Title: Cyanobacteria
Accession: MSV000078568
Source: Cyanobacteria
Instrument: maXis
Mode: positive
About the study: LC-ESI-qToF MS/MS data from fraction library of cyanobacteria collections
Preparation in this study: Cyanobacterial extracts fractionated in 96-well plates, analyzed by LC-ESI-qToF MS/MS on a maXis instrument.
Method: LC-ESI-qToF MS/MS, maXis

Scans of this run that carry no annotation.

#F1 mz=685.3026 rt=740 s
* 682.9864|100
* 265.7838|6
* 494.2481|6
* 682.1649|5
* 484.9884|5
* 158.8564|5
* 617.0263|4
* 325.7863|4
* 682.0590|4
* 226.8006|4

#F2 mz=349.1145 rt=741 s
* 142.0349|100
* 347.0359|96
* 346.8896|92
* 217.9609|83
* 212.8665|79
* 182.9434|75
* 346.9984|73
* 251.9218|71
* 197.8414|69
* 218.0242|69

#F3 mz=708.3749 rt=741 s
* 663.0151|100
* 438.9135|95
* 494.9385|93
* 550.9621|91
* 495.9503|61
* 363.9558|59
* 664.0217|54
* 551.9704|52
* 362.9505|45
* 606.9870|44

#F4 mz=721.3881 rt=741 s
* 684.9843|100
* 719.0466|32
* 685.9807|13
* 362.6884|7
* 521.0182|7
* 717.0745|6
* 656.9377|6
* 358.9906|5
* 719.3262|5
* 158.8631|5

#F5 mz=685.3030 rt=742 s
* 682.9855|100
* 683.7398|15
* 428.9563|10
* 682.1138|10
* 551.9661|9
* 226.8019|8
* 664.0223|8
* 665.0294|7
* 681.9795|7
* 494.9363|6

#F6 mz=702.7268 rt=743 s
* 362.9522|100
* 226.8004|54
* 494.9375|42
* 363.9545|32
* 498.5637|31
* 663.0111|30
* 700.9426|30
* 701.0367|24
* 550.9652|23
* 362.6848|23

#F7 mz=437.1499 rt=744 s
* 370.9142|100
* 433.9933|94
* 434.9955|73
* 350.9286|70
* 304.9643|62
* 164.9035|57
* 96.8601|56
* 298.9569|55
* 368.7140|54
* 162.8917|49

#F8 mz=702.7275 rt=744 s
* 362.9516|100
* 494.9379|54
* 363.9538|44
* 663.0165|37
* 550.9622|33
* 158.8588|27
* 438.9163|24
* 701.0423|22
* 498.5661|21
* 226.8022|20

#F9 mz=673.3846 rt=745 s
* 670.9459|100
* 671.0548|83
* 670.0494|68
* 401.6749|63
* 566.5182|56
* 628.9634|56
* 226.7980|48
* 265.7856|42
* 171.9950|40
* 129.9017|39

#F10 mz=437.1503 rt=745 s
* 434.9351|100
* 370.9139|93
* 405.9605|90
* 435.4498|75
* 368.7295|72
* 433.9980|67
* 434.9972|61
* 356.9086|60
* 150.0237|58
* 211.8804|58

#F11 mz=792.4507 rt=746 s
* 130.0721|100
* 136.0207|44
* 684.9758|24
* 226.8024|19
* 685.9729|14
* 462.9644|13
* 131.0735|13
* 726.9775|12
* 585.4683|11
* 271.8134|10

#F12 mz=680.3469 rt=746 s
* 663.0159|100
* 494.9382|64
* 550.9655|37
* 664.0203|35
* 438.9129|23
* 606.9859|16
* 551.9633|13
* 439.9160|12
* 495.9427|12
* 665.0248|9

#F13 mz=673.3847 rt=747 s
* 671.0567|100
* 226.8042|46
* 670.9572|31
* 265.7872|27
* 401.6692|23
* 129.8977|21
* 435.0392|20
* 158.8629|19
* 585.0789|19
* 533.8557|18

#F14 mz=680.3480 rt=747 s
* 494.9415|100
* 663.0167|89
* 495.9404|45
* 438.9152|39
* 664.0188|32
* 550.9639|31
* 551.9622|14
* 606.9926|13
* 665.0211|13
* 496.9391|12

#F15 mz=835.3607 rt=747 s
* 172.9633|100
* 226.8007|23
* 566.5123|14
* 158.8563|14
* 173.9662|13
* 702.4034|12
* 831.9830|9
* 175.0052|8
* 770.3601|6
* 770.9843|6

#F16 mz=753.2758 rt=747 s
* 684.9821|100
* 685.9818|91
* 226.7996|35
* 750.0386|30
* 158.8595|24
* 686.9877|23
* 751.0480|21
* 94.0018|17
* 427.9489|15
* 749.0455|14

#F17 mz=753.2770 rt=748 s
* 684.9843|100
* 685.9876|27
* 686.9852|17
* 751.0381|12
* 243.7767|12
* 750.0509|11
* 687.0408|9
* 614.4518|9
* 750.9580|9
* 226.8022|9

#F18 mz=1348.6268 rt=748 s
* 684.9828|100
* 685.9862|42
* 1346.9971|14
* 686.9860|13
* 209.9078|5
* 683.7603|5
* 648.5343|4
* 685.1862|4
* 687.9833|4
* 742.3944|4

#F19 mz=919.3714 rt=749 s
* 256.9299|100
* 258.9052|31
* 587.9420|25
* 260.9584|21
* 226.8026|20
* 875.9995|18
* 257.9301|13
* 498.5796|11
* 257.0060|10
* 877.0051|10

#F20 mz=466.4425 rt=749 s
* 462.9953|100
* 226.8027|94
* 265.7850|70
* 463.9925|67
* 463.4677|61
* 464.4806|42
* 270.0981|39
* 384.6932|39
* 242.7591|38
* 461.4974|38

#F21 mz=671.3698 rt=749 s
* 669.0406|100
* 158.8573|43
* 226.8000|39
* 669.5305|34
* 667.9591|31
* 668.1518|27
* 566.5198|25
* 669.1890|24
* 379.6617|24
* 634.0996|22

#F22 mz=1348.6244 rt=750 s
* 684.9832|100
* 685.9891|29
* 686.9877|17
* 687.0416|10
* 1346.9922|8
* 226.8024|7
* 702.4084|6
* 906.2648|6
* 683.0092|6
* 684.1718|6

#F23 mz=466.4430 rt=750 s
* 226.8041|100
* 129.9025|81
* 463.4628|72
* 462.9966|68
* 365.2969|63
* 158.8601|52
* 172.0032|48
* 463.9967|48
* 376.9573|45
* 362.6860|44

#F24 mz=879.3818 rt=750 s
* 216.9617|100
* 226.8028|20
* 217.9637|11
* 214.9824|9
* 362.6892|6
* 218.9625|6
* 834.9635|5
* 835.9548|5
* 741.3910|5
* 339.6895|5

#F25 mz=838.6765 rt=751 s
* 226.9052|100
* 173.0420|47
* 836.3493|36
* 702.7289|32
* 566.7749|31
* 835.3481|21
* 634.7542|19
* 362.8515|19
* 770.7095|17
* 294.8842|16

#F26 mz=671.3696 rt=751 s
* 671.3694|100
* 226.9062|26
* 669.3607|26
* 294.8821|16
* 362.8542|16
* 283.2073|12
* 158.9337|12
* 669.8387|12
* 430.8328|12
* 311.2252|11

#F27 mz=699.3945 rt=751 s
* 226.9077|100
* 430.8287|78
* 699.3977|62
* 158.9305|59
* 362.8570|51
* 566.7786|49
* 634.7550|15
* 697.3726|14
* 447.2064|13
* 498.8037|13
